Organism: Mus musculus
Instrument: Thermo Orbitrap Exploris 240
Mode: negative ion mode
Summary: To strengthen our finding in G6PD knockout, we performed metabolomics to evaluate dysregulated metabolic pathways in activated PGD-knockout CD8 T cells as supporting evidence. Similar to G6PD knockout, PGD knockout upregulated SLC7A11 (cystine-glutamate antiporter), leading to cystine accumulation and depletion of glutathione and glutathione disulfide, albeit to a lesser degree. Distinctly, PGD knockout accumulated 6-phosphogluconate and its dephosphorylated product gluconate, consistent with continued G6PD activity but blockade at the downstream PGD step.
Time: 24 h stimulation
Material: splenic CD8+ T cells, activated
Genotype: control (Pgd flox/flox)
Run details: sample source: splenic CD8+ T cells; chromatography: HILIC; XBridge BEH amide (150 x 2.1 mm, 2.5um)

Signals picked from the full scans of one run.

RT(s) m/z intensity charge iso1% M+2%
238 321.091 7.4e4 - - -
238 171.066 7.4e4 - - -
238 163.076 7.3e4 - - -
238 215.092 7.3e4 - - -
238 287.086 7.1e4 - - -
238 201.150 7.0e4 - - -
238 329.234 6.8e4 - - -
238 209.045 6.8e4 - - -
238 774.546 6.5e4 - - -
238 239.129 6.3e4 - - -
238 157.992 6.3e4 - - -
238 257.212 6.2e4 - - -
238 255.631 6.2e4 - - -
238 379.247 6.0e4 - - -
238 273.124 5.8e4 - - -
238 185.045 5.6e4 - - -
238 370.126 5.5e4 - - -
238 703.167 5.4e4 - - -
238 146.025 5.4e4 - - -
238 76.778 5.3e4 - - -
238 71.014 5.2e4 - - -
238 155.071 5.2e4 - - -
238 205.054 5.1e4 - - -
238 277.130 5.1e4 - - -
238 321.243 5.0e4 - - -
238 236.093 4.7e4 - - -
238 170.082 4.6e4 - - -
238 86.025 4.6e4 - - -
238 257.176 4.5e4 - - -
238 199.097 4.3e4 - - -
238 173.082 4.2e4 - - -
238 169.087 4.2e4 - - -
238 209.093 4.0e4 - - -
238 155.108 3.8e4 - - -
238 159.065 3.7e4 - - -
238 273.134 3.7e4 - - -
238 145.051 3.6e4 - - -
239 766.540 6.9e5 1 43 12
239 117.056 5.5e5 - - -
239 764.525 4.5e5 1 48 -
239 200.075 4.4e5 1 9 -
239 722.514 4.2e5 1 47 11
239 738.509 4.1e5 1 50 -
239 842.556 3.1e5 1 47 -
239 762.509 3.0e5 1 50 -
239 160.044 3.0e5 1 10 -
239 95.025 2.8e5 - - -
239 365.069 2.5e5 - - -
239 748.530 2.4e5 1 56 -
239 746.514 2.3e5 1 45 -
239 868.571 2.1e5 - - -
239 215.015 2.1e5 - - -
239 870.587 2.0e5 1 53 23
239 790.540 1.9e5 1 44 -
239 750.546 1.8e5 1 52 -
239 844.568 1.8e5 - - -
239 175.063 1.7e5 - - -
239 788.524 1.6e5 1 42 -
239 320.102 1.5e5 2 39 -
239 227.690 1.1e5 - - -
239 176.039 1.1e5 - - -
239 740.525 9.9e4 - - -
239 840.577 8.2e4 - - -
239 742.540 8.1e4 - - -
239 716.525 7.9e4 - - -
239 367.066 7.9e4 - - -
239 714.509 6.1e4 - - -
239 177.023 6.0e4 - - -
239 157.087 5.2e4 - - -
239 375.032 4.9e4 - - -
239 283.119 4.5e4 - - -
239 334.225 4.4e4 - - -
239 189.113 4.4e4 - - -
239 161.082 4.3e4 - - -
240 70.946 3.0e5 - - -
240 72.943 2.5e5 - - -
240 818.555 1.6e5 1 51 -
240 816.532 1.4e5 1 52 -
240 846.588 8.2e4 - - -
240 74.940 5.4e4 - - -
240 335.108 4.4e4 - - -
240 816.576 3.9e4 - - -
241 297.134 1.6e5 - - -
241 333.111 1.2e5 - - -
241 357.154 4.7e4 - - -
243 790.561 6.5e4 1 44 -
244 792.539 2.4e5 1 41 -
245 73.030 4.1e5 1 4 -
245 127.897 4.0e5 - - -
245 820.572 2.9e5 1 50 22
245 764.507 4.0e4 1 70 -
246 229.135 4.8e5 - - -
246 171.831 3.8e5 - - -
246 766.523 2.6e5 1 40 -
246 794.551 1.8e5 1 53 16
246 740.501 1.1e5 1 46 29
246 74.962 7.9e4 - - -
246 818.592 7.7e4 1 49 -
246 764.545 7.6e4 1 47 -
246 792.576 4.3e4 1 46 -
246 100.986 3.8e4 - - -
246 119.035 3.6e4 - - -
247 89.024 8.2e5 - - -
248 121.041 4.7e5 1 5 -
248 307.103 1.3e5 - - -
248 768.533 1.1e5 1 34 17
248 883.536 6.9e4 1 66 -
249 885.551 1.1e5 1 46 16
249 136.892 1.0e5 - - -
249 834.530 9.4e4 1 61 -
249 836.545 5.8e4 1 41 -
249 810.530 5.3e4 1 54 -
249 738.492 5.0e4 1 37 -
250 167.837 6.8e5 - - -
250 178.051 6.7e5 - - -
250 136.863 3.4e5 - - -
250 343.098 6.4e4 - - -
251 279.081 4.4e5 1 11 4
251 315.058 1.6e5 1 14 33
252 89.024 7.9e5 - - -
252 134.895 3.4e5 - - -
253 136.863 4.3e5 - - -
253 174.059 3.9e5 - - -
253 193.070 1.8e5 - - -
253 138.860 4.5e4 - - -
253 134.061 4.4e4 - - -
254 92.928 5.9e5 - - -
254 70.946 2.2e5 - - -
254 166.018 1.3e5 - - -
254 228.043 6.2e4 - - -
254 181.051 5.4e4 - - -
254 158.082 5.0e4 - - -
255 526.166 2.1e5 1 30 3
255 152.002 1.1e5 - - -
255 173.829 1.0e5 - - -
255 190.054 7.9e4 - - -
255 195.811 4.9e4 - - -
256 171.832 5.6e5 - - -
256 197.808 7.3e4 - - -
259 167.837 6.9e5 - - -
259 92.928 6.6e5 - - -
259 313.909 4.5e4 - - -
259 220.971 3.6e4 - - -
260 208.935 5.9e5 - - -
260 313.130 3.0e5 1 14 -
260 149.061 9.8e4 1 9 -
260 172.958 4.7e4 - - -
262 170.833 3.8e5 - - -
262 210.932 2.4e5 - - -
262 286.912 7.0e4 - - -
262 209.934 5.4e4 1 17 -
262 252.979 5.1e4 - - -
262 336.899 4.0e4 1 20 -
263 168.836 2.3e5 - - -
263 314.906 8.2e4 1 15 -
263 152.884 6.3e4 - - -
263 150.887 5.9e4 - - -
265 172.831 2.6e5 - - -
265 312.909 2.1e5 - - -
265 250.982 1.4e5 - - -
265 223.029 6.0e4 - - -
265 311.912 4.5e4 - - -
266 119.976 7.6e4 - - -
266 174.829 6.6e4 - - -
267 171.832 4.4e5 - - -
267 73.030 2.2e5 - - -
267 263.044 8.5e4 1 16 32
268 92.928 6.8e5 - - -
268 332.059 1.4e5 1 21 34
268 134.047 6.8e4 - - -
271 335.091 4.3e4 - - -
273 92.928 7.3e5 - - -
273 89.024 6.8e5 - - -
273 293.055 9.7e4 1 11 32
274 112.986 2.8e5 - - -
276 155.002 1.0e5 - - -
276 153.982 7.7e4 - - -
277 92.928 7.0e5 - - -
278 89.024 5.9e5 - - -
278 72.943 3.7e5 - - -
279 280.070 1.2e5 - - -
279 256.994 1.0e5 - - -
279 254.997 8.8e4 - - -
279 278.073 8.6e4 - - -
279 197.038 6.5e4 - - -
279 282.067 5.8e4 - - -
279 293.066 5.1e4 - - -
279 258.991 4.9e4 - - -
279 291.068 4.0e4 - - -
281 70.946 5.6e5 - - -
281 116.004 2.9e5 - - -
281 199.036 6.3e4 - - -
281 212.031 4.0e4 - - -
283 94.925 5.3e5 - - -
283 208.935 4.4e5 - - -
283 111.020 3.5e5 1 2 -
283 276.978 8.3e4 - - -
283 225.026 6.0e4 - - -
285 277.060 5.9e5 1 14 31
286 94.981 8.0e5 - - -
286 70.946 7.1e5 - - -
286 330.919 2.1e5 1 20 37
286 110.899 4.7e4 - - -
287 92.928 7.3e5 - - -
287 72.943 6.1e5 - - -
287 128.999 2.6e5 - - -
287 118.001 2.2e5 - - -
287 125.899 4.1e4 - - -
289 70.946 7.7e5 - - -
289 210.034 4.2e4 - - -
292 72.943 6.6e5 - - -
292 134.895 2.6e5 - - -
292 329.923 4.4e4 - - -
295 94.925 5.1e5 - - -
295 116.004 3.7e5 - - -
295 128.999 2.8e5 - - -
295 118.001 2.7e5 - - -
295 96.922 7.0e4 - - -
296 92.928 7.5e5 - - -
296 130.996 1.8e5 - - -
296 108.902 8.3e4 - - -
296 173.004 4.5e4 - - -
296 228.963 3.6e4 - - -
297 252.942 4.6e4 - - -
299 89.025 4.8e5 - - -
299 241.083 8.2e4 - - -
300 92.928 7.1e5 - - -
300 116.004 3.9e5 - - -
303 198.954 5.2e4 - - -
308 94.981 4.7e5 - - -
309 87.973 3.5e5 - - -
309 89.016 6.8e4 - - -
311 169.834 2.8e5 - - -
312 142.973 4.0e5 - - -
315 140.976 5.1e5 - - -
315 89.970 4.2e5 - - -
315 94.981 4.0e5 - - -
315 168.067 3.7e5 - - -
315 195.976 2.9e5 - - -
315 123.949 1.9e5 - - -
318 87.973 6.0e5 - - -
319 74.940 3.7e5 - - -
321 87.973 7.6e5 - - -
321 142.973 7.4e5 - - -
321 89.970 5.7e5 - - -
321 168.067 5.0e5 - - -
321 192.067 3.9e5 - - -
321 116.004 3.7e5 1 2 -
321 128.999 2.4e5 - - -
324 89.970 5.2e5 - - -
324 118.001 4.3e5 - - -
324 127.897 2.1e5 - - -
324 144.035 1.0e5 - - -
324 169.007 9.6e4 - - -
324 119.998 5.7e4 - - -
324 146.032 5.5e4 - - -
324 226.004 4.5e4 - - -
324 153.978 4.3e4 - - -
324 151.981 4.0e4 - - -
325 89.970 5.8e5 - - -
325 224.007 9.6e4 - - -
325 171.004 9.0e4 - - -
325 222.010 7.5e4 - - -
326 98.967 7.9e5 - - -
328 89.024 5.9e5 - - -
329 193.979 5.0e5 - - -
329 74.940 4.7e5 - - -
329 125.946 4.3e5 - - -
329 112.986 3.1e5 - - -
329 106.923 2.3e5 - - -
329 200.932 1.3e5 - - -
329 198.935 9.5e4 - - -
330 263.044 3.0e5 - - -
330 227.067 7.8e4 - - -
333 265.041 9.4e4 - - -
335 125.946 5.7e5 - - -
335 197.973 5.0e5 - - -
338 204.043 1.5e5 - - -
338 206.040 4.3e4 - - -
339 264.048 4.5e4 - - -
341 106.923 3.5e5 - - -
341 150.056 1.0e5 - - -
342 123.949 7.0e5 - - -
342 74.940 5.6e5 - - -
342 249.063 8.9e4 1 11 -
343 168.067 6.8e5 1 8 -
344 74.940 5.7e5 - - -
346 125.946 6.9e5 - - -
346 106.923 3.9e5 - - -
347 144.970 7.2e5 - - -
347 108.920 4.1e5 - - -
348 197.973 7.4e5 - - -
348 123.949 7.0e5 - - -
349 92.928 3.4e5 - - -
351 98.967 6.0e5 - - -
352 132.868 8.2e5 - - -
352 121.030 2.3e5 - - -
353 89.024 5.8e5 - - -
353 74.940 5.6e5 - - -
353 223.798 3.6e5 - - -
353 166.051 4.4e4 - - -
357 74.940 5.8e5 - - -
357 221.801 2.3e5 - - -
358 89.024 5.7e5 - - -
360 123.949 7.7e5 - - -
360 108.920 4.4e5 - - -
360 192.067 4.1e5 - - -
362 106.923 4.4e5 - - -
363 125.947 7.8e5 - - -
366 89.024 6.4e5 - - -
368 227.692 3.1e5 - - -
368 118.001 2.8e5 - - -
370 92.928 2.9e5 - - -
373 108.920 4.9e5 - - -
373 127.944 2.9e5 - - -
373 70.947 1.5e5 - - -
373 72.944 8.2e4 - - -
373 70.948 4.7e4 - - -
376 89.025 6.4e5 - - -
383 74.940 7.1e5 - - -
383 89.024 6.4e5 - - -
384 106.923 5.5e5 - - -
386 108.920 5.6e5 - - -
387 74.940 7.2e5 - - -
387 89.024 6.4e5 - - -
388 108.920 5.9e5 - - -
393 106.923 5.8e5 - - -
393 293.176 4.6e4 - - -
399 74.940 7.7e5 - - -
400 106.923 6.6e5 - - -
400 89.024 6.6e5 - - -
406 277.007 1.9e5 - - -
406 301.052 9.3e4 - - -
407 279.004 1.3e5 1 8 19
407 305.097 7.1e4 - - -
407 122.976 4.1e4 - - -
408 265.075 5.0e5 1 7 -
408 241.031 3.0e5 1 6 -
410 127.944 5.9e5 - - -
410 320.102 5.2e5 2 34 -
410 333.092 4.9e5 2 35 -
410 160.044 9.2e4 - - -
410 293.646 5.6e4 - - -
410 171.103 4.3e4 - - -
411 556.318 3.8e5 - - -
411 448.306 3.5e5 - - -
411 435.251 3.5e5 1 21 -
411 480.309 3.2e5 1 24 -
411 452.278 2.8e5 - - -
411 641.212 1.9e5 1 33 -
411 267.091 1.6e5 - - -
411 554.347 1.5e5 - - -
411 457.236 1.4e5 - - -
411 487.151 1.2e5 2 43 -
411 228.043 1.2e5 - - -
411 667.191 1.1e5 - - -
411 436.283 9.3e4 - - -
411 514.285 7.6e4 - - -
411 582.378 7.4e4 - - -
411 262.579 7.0e4 - - -
411 483.251 6.9e4 - - -
411 508.122 6.5e4 - - -
411 74.025 6.1e4 - - -
411 341.072 5.8e4 - - -
411 242.176 5.6e4 - - -
411 255.114 5.0e4 - - -
411 459.251 5.0e4 - - -
411 437.267 4.8e4 - - -
411 481.236 4.5e4 - - -
411 289.120 3.6e4 - - -
412 409.235 2.6e5 1 19 -
412 599.321 9.3e4 - - -
412 142.970 8.1e4 - - -
412 433.236 7.8e4 - - -
412 134.061 7.6e4 - - -
412 407.219 6.7e4 - - -
412 272.124 6.5e4 - - -
412 142.969 5.1e4 - - -
412 597.305 4.7e4 - - -
412 195.970 3.8e4 - - -
412 271.041 3.7e4 - - -
414 411.982 1.9e5 - - -
414 158.082 1.1e5 - - -
414 72.942 9.7e4 - - -
414 227.691 7.7e4 - - -
414 137.987 6.1e4 - - -
414 129.941 5.9e4 - - -
414 195.971 5.8e4 - - -
414 193.974 4.2e4 - - -
415 127.944 7.2e5 - - -
415 110.917 4.1e5 - - -
415 176.953 3.8e5 - - -
415 302.981 3.4e5 - - -
415 180.947 2.4e5 - - -
415 181.051 1.2e5 - - -
415 304.978 1.2e5 - - -
415 488.492 1.0e5 - - -
415 570.993 4.6e4 - - -
415 569.994 4.6e4 - - -
415 439.482 3.9e4 1 35 -
